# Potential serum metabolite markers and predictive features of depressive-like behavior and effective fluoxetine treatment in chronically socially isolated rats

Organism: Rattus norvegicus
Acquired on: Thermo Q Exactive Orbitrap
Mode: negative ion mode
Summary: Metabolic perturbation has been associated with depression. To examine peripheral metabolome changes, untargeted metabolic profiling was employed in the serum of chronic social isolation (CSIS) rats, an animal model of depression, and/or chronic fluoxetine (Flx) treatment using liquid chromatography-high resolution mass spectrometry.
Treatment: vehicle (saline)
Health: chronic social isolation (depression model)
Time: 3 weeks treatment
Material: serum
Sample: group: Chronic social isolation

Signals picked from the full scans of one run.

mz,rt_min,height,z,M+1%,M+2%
537.2482,3.79,1.4e5,-,-,-
181.0184,3.79,1.3e5,-,-,-
116.0366,3.79,1.2e5,-,-,-
74.0249,3.79,8.6e4,-,-,-
301.9585,3.79,7.8e4,-,-,-
269.0878,3.79,6.3e4,-,-,-
190.0187,3.79,6.0e4,-,-,-
357.2337,3.79,5.7e4,-,-,-
98.0257,3.79,4.8e4,-,-,-
297.1191,3.79,4.3e4,-,-,-
306.1014,3.79,2.6e4,-,-,-
307.1397,3.79,2.6e4,-,-,-
135.0310,3.79,2.5e4,-,-,-
84.0459,3.79,2.5e4,-,-,-
212.0418,3.85,1.9e5,-,-,-
88.0409,3.85,8.1e4,-,-,-
257.0780,3.85,7.1e4,-,-,-
144.0677,3.85,6.2e4,-,-,-
357.0824,3.85,2.6e4,-,-,-
146.0292,3.85,2.3e4,-,-,-
124.9852,3.90,4.1e5,-,-,-
186.0463,3.90,4.0e5,1,9,25
91.0042,3.90,3.7e5,-,-,-
209.0420,3.90,3.7e5,1,8,-
277.0735,3.90,1.7e5,1,8,-
244.0634,3.90,1.4e5,-,-,-
230.0130,3.90,1.4e5,1,11,-
307.0841,3.90,1.0e5,1,10,-
274.0738,3.90,4.9e4,-,-,-
159.8878,3.90,4.9e4,-,-,-
196.0457,3.90,4.6e4,-,-,-
243.0671,3.90,3.4e4,-,-,-
320.0734,3.90,3.2e4,-,-,-
161.8856,3.90,3.1e4,-,-,-
251.0520,3.90,2.9e4,-,-,-
170.0467,3.90,2.4e4,-,-,-
89.0098,3.90,1.6e4,-,-,-
92.9755,3.90,1.5e4,-,-,-
124.0415,3.90,1.5e4,-,-,-
112.0417,3.90,1.5e4,-,-,-
193.0360,3.90,1.3e4,-,-,-
141.9249,3.90,1.2e4,-,-,-
89.0412,3.90,1.2e4,-,-,-
288.9746,3.90,1.1e4,-,-,-
233.1548,3.90,7.7e3,-,-,-
265.0676,3.96,4.0e5,1,9,-
202.0728,3.96,8.6e4,-,-,-
248.0774,3.96,6.3e4,-,-,-
372.1775,3.96,6.0e4,-,-,-
214.8806,3.96,6.0e4,-,-,-
85.0299,3.96,5.0e4,-,-,-
204.0881,3.96,4.2e4,-,-,-
210.0261,3.96,2.5e4,-,-,-
330.0765,3.96,2.4e4,-,-,-
439.2253,3.96,2.2e4,-,-,-
306.0880,3.96,2.2e4,-,-,-
267.0816,3.96,1.9e4,-,-,-
131.0474,4.01,4.8e5,-,-,-
203.9976,4.01,3.6e5,1,7,3
233.0840,4.01,2.1e5,-,-,-
246.0667,4.01,2.0e5,1,11,35
347.0846,4.01,1.5e5,-,-,-
137.0368,4.01,7.4e4,-,-,-
233.0126,4.01,6.3e4,-,-,-
248.9218,4.01,5.1e4,-,-,-
279.0266,4.01,4.7e4,-,-,-
305.0683,4.01,4.5e4,-,-,-
295.0822,4.01,4.5e4,-,-,-
284.0876,4.01,4.3e4,-,-,-
276.0771,4.01,4.2e4,-,-,-
201.0582,4.01,4.1e4,-,-,-
358.0779,4.01,4.0e4,-,-,-
637.3961,4.01,3.8e4,1,35,-
260.0233,4.01,3.7e4,-,-,-
261.0785,4.01,2.3e4,-,-,-
298.0780,4.01,2.3e4,-,-,-
104.0445,4.01,2.1e4,-,-,-
886.5541,4.01,1.9e4,-,-,-
231.9437,4.01,1.8e4,-,-,-
216.8772,4.01,1.6e4,-,-,-
314.9904,4.01,1.1e4,-,-,-
304.0742,4.01,1.1e4,-,-,-
148.9711,4.01,1.1e4,-,-,-
239.9975,4.06,4.9e5,1,7,4
91.0043,4.06,4.8e5,-,-,-
86.0001,4.06,3.7e5,-,-,-
89.0222,4.06,3.7e5,-,-,-
241.8992,4.06,3.2e5,-,-,-
178.8813,4.06,2.4e5,-,-,-
275.0165,4.06,2.3e5,1,9,8
216.0565,4.06,2.1e5,-,-,-
61.9864,4.06,2.0e5,-,-,-
66.0097,4.06,1.9e5,-,-,-
62.9852,4.06,1.6e5,-,-,-
61.9892,4.06,1.6e5,-,-,-
180.8796,4.06,1.1e5,-,-,-
115.9221,4.06,1.1e5,-,-,-
243.8992,4.06,1.0e5,-,-,-
160.0413,4.06,9.8e4,-,-,-
361.0630,4.06,9.5e4,1,10,49
